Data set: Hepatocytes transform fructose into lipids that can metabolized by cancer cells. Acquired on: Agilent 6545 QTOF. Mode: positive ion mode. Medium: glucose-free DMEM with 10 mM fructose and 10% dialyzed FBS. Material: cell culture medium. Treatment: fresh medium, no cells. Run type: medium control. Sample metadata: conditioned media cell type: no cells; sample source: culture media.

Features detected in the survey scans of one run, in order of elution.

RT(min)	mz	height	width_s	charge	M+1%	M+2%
10.56	716.4	3.1e2	8	-	-	-
10.56	214.9	2.7e2	7	-	-	-
10.57	858.7	3.8e2	15	-	-	-
10.57	1012.7	3.1e2	22	-	-	-
10.58	892.5	3.4e2	4	-	-	-
10.59	593.9	4.3e2	10	-	-	-
10.61	236.9	3.7e2	15	-	-	-
10.62	748.7	5.0e2	10	-	-	-
10.64	214.9	3.5e2	11	-	-	-
10.64	725.5	3.0e2	3	-	-	-
10.64	908.6	2.5e2	4	-	-	-
10.68	704.5	4.6e2	9	-	-	-
10.68	892.5	3.7e2	5	-	-	-
10.68	571.9	3.4e2	9	-	-	-
10.69	704.0	3.4e2	5	-	-	-
10.69	858.7	3.1e2	18	-	-	-
10.69	682.8	2.9e2	2	-	-	-
10.70	924.8	3.0e2	3	-	-	-
10.70	1144.7	2.8e2	6	-	-	-
10.71	748.8	4.5e2	6	-	-	-
10.74	528.4	5.3e2	61	-	-	-
10.76	792.8	5.4e2	2	-	-	-
10.76	682.0	4.0e2	12	-	-	-
10.78	748.7	4.1e2	4	-	-	-
10.82	484.4	3.6e2	12	-	-	-
10.83	892.5	3.2e2	4	-	-	-
10.83	610.8	2.9e2	5	-	-	-
10.83	725.5	2.9e2	6	-	-	-
10.84	748.8	4.5e2	7	-	-	-
10.88	682.8	4.0e2	13	-	-	-
10.88	632.8	2.8e2	4	-	-	-
10.89	214.9	3.7e2	4	-	-	-
10.92	748.8	4.9e2	6	-	-	-
10.92	484.4	3.5e2	4	-	-	-
10.99	310.3	3.5e2	6	-	-	-
11.01	1012.7	3.2e2	6	-	-	-
11.02	748.8	3.9e2	3	-	-	-
11.02	236.9	3.2e2	6	-	-	-
11.04	299.3	5.0e2	6	-	-	-
11.04	412.9	4.9e2	30	-	-	-
